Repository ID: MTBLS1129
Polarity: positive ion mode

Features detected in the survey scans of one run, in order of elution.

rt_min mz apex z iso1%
6.46 591.325 3.8e3 1 61
6.46 315.143 3.2e3 2 57
6.47 955.546 2.4e4 1 46
6.47 239.636 1.5e4 - -
6.47 470.288 6.5e3 2 68
6.47 290.159 5.7e3 - -
6.47 271.650 5.2e3 - -
6.47 917.598 5.1e3 - -
6.47 715.896 4.2e3 2 69
6.47 805.001 3.7e3 2 100
6.47 939.565 3.7e3 1 58
6.47 280.959 3.6e3 - -
6.47 442.312 3.4e3 - -
6.47 491.310 2.4e4 2 59
6.47 184.072 1.3e4 - -
6.47 524.157 1.2e4 - -
6.47 625.455 1.2e4 - -
6.47 177.957 8.5e3 - -
6.47 282.652 7.8e3 2 28
6.47 533.842 7.7e3 - -
6.47 802.000 7.2e3 2 87
6.47 507.284 6.1e3 - -
6.47 552.318 5.7e3 2 62
6.47 802.495 5.6e3 2 60
6.47 395.257 5.4e3 1 26
6.47 290.639 5.3e3 - -
6.47 240.102 5.1e3 - -
6.47 550.317 4.2e3 2 41
6.47 331.621 4.0e3 - -
6.47 288.642 4.0e3 - -
6.47 836.499 3.9e3 2 95
6.47 759.969 3.6e3 - -
6.47 956.057 3.5e3 - -
6.48 284.296 2.3e4 1 16
6.48 420.287 2.2e4 1 20
6.48 477.247 1.9e4 - -
6.48 417.236 1.9e4 1 21
6.48 717.944 1.5e4 2 90
6.48 364.260 1.2e4 1 18
6.48 736.914 1.1e4 2 65
6.48 518.775 9.7e3 1 19
6.48 251.152 9.6e3 - -
6.48 875.586 8.9e3 - -
6.48 508.285 8.9e3 2 47
6.48 230.638 8.8e3 2 42
6.48 590.329 7.5e3 - -
6.48 477.779 7.3e3 - -
6.48 770.960 7.0e3 2 77
6.48 373.873 6.0e3 3 59
6.48 468.256 5.3e3 2 71
6.48 981.607 5.1e3 1 62
6.48 460.500 5.0e3 - -
6.48 728.930 4.9e3 2 96
6.48 897.554 4.5e3 1 56
6.48 415.191 3.9e3 - -
6.48 240.622 3.7e3 - -
6.48 501.299 3.6e3 2 53
6.48 998.087 3.4e3 - -
6.48 159.947 3.3e3 - -
6.48 506.784 3.1e3 - -
6.48 474.228 1.9e4 - -
6.48 439.896 1.6e4 - -
6.48 251.149 1.0e4 - -
6.48 510.287 1.0e4 2 56
6.48 494.217 9.2e3 1 40
6.48 476.747 8.9e3 - -
6.48 451.212 7.8e3 - -
6.48 449.784 5.4e3 1 22
6.48 870.495 5.2e3 1 51
6.48 694.889 4.6e3 2 75
6.48 624.299 3.4e3 - -
6.48 267.645 3.4e3 - -
6.49 247.630 8.6e3 2 26
6.49 314.642 7.3e3 - -
6.49 345.167 3.5e3 2 41
6.49 628.289 3.1e3 - -
6.49 260.658 1.2e4 2 27
6.49 506.274 1.1e4 - -
6.49 539.239 8.0e3 1 21
6.49 544.233 3.8e3 - -
6.50 257.598 1.0e4 2 27
6.50 644.261 6.2e3 1 66
6.50 630.315 5.3e3 - -
6.50 503.329 9.0e3 - -
6.50 479.208 5.9e3 - -
6.51 198.940 9.1e3 - -
6.51 305.303 7.4e3 - -
6.52 625.390 6.9e3 - -
6.52 327.289 4.8e3 1 22
6.52 564.299 4.3e3 - -
6.52 572.370 1.9e4 1 25
6.52 304.299 1.8e4 - -
6.52 468.309 9.1e3 1 22
6.52 594.352 6.9e3 1 32
6.52 548.372 5.2e3 1 32
6.53 533.387 1.0e4 - -
6.53 300.991 7.3e3 - -
6.53 497.343 4.3e3 - -
6.53 305.661 4.0e3 2 46
6.53 363.319 6.3e3 - -
6.53 428.333 3.5e3 - -
6.54 406.271 9.2e3 - -
6.55 274.653 6.7e3 - -
6.55 399.176 7.5e3 - -
6.55 355.068 3.4e3 - -
6.56 411.094 2.4e4 1 30
6.56 301.140 6.8e3 - -
6.56 61.008 6.4e3 - -
6.56 371.099 4.4e3 1 29
6.56 151.035 3.9e3 - -
6.56 142.977 1.8e4 - -
6.56 143.996 1.1e4 - -
6.57 524.296 1.3e4 - -
6.57 123.040 9.3e3 - -
6.57 255.945 7.7e3 - -
6.57 184.003 7.5e3 - -
6.57 239.966 5.5e3 - -
6.57 272.933 4.9e3 - -
6.57 217.104 4.2e3 - -
6.57 73.532 3.6e3 - -
6.58 232.927 4.0e3 - -
6.58 342.336 1.8e4 1 20
6.58 167.011 9.6e3 - -
6.58 525.297 3.6e3 - -
6.59 452.372 4.5e3 - -
6.61 261.127 3.3e3 - -
6.61 326.377 3.1e3 1 29
6.63 464.703 1.9e4 - -
6.63 483.287 1.3e4 2 53
6.63 292.300 1.3e4 1 22
6.63 243.644 1.1e4 1 24
6.63 273.667 1.1e4 - -
6.63 443.245 8.9e3 - -
6.63 708.482 7.3e3 - -
6.63 565.254 6.6e3 1 25
6.63 310.310 4.8e3 1 21
6.63 446.300 4.0e3 - -
6.63 464.815 3.7e3 - -
6.63 301.074 3.4e3 - -
6.63 482.235 1.2e4 - -
6.63 273.663 1.0e4 2 29
6.63 270.609 9.2e3 - -
6.63 530.358 9.2e3 1 26
6.63 440.410 5.9e3 1 28
6.63 414.359 5.6e3 1 26
6.63 520.230 5.4e3 1 50
6.63 244.149 4.6e3 - -
6.63 782.562 4.4e3 1 37
6.63 632.215 3.5e3 1 39
6.64 570.353 2.3e4 1 24
6.64 441.206 6.3e3 1 21
6.64 780.509 5.3e3 - -
6.64 125.083 4.7e3 - -
6.64 293.663 1.9e4 2 30
6.64 525.309 4.3e3 2 35
6.64 272.656 4.2e3 - -
6.65 506.359 1.8e4 1 25
6.65 463.211 6.5e3 - -
6.65 272.659 4.6e3 - -
6.65 450.295 1.6e4 1 19
6.65 253.633 1.6e4 2 25
6.65 490.288 1.2e4 1 24
6.65 262.633 3.4e3 - -
6.66 375.250 3.2e3 - -
6.67 736.481 6.7e3 1 41
6.67 309.277 5.4e3 - -
6.67 82.015 3.8e3 - -
6.67 598.382 3.7e3 1 38
6.67 611.296 3.6e3 - -
6.68 510.585 1.3e4 - -
6.68 594.305 1.2e4 1 27
6.68 283.661 8.3e3 - -
6.68 316.632 6.4e3 - -
6.68 370.358 4.1e3 - -
6.68 492.344 3.1e3 - -
6.69 217.104 4.9e3 - -
6.69 692.455 6.3e3 1 41
6.70 394.350 5.2e3 1 25
6.70 722.503 4.4e3 1 41
6.70 350.325 2.0e4 1 17
6.70 343.223 9.1e3 1 22
6.70 389.221 5.8e3 1 22
6.70 150.100 3.6e3 - -
6.71 151.096 9.0e3 - -
6.71 172.112 3.6e3 - -
6.71 345.192 3.5e3 1 20
6.72 360.361 4.3e3 - -
6.72 464.531 1.9e4 - -
6.72 228.233 1.2e4 - -
6.72 678.476 6.3e3 1 34
6.73 474.295 5.7e3 - -
6.73 648.430 5.6e3 1 34
6.73 243.644 4.5e3 - -
6.74 245.635 7.6e3 - -
6.74 438.293 3.6e3 - -
6.74 506.358 4.7e3 1 29
6.74 447.215 3.4e3 1 21
6.75 634.450 7.2e3 1 36
6.75 261.130 3.6e3 - -
6.76 217.104 5.4e3 - -
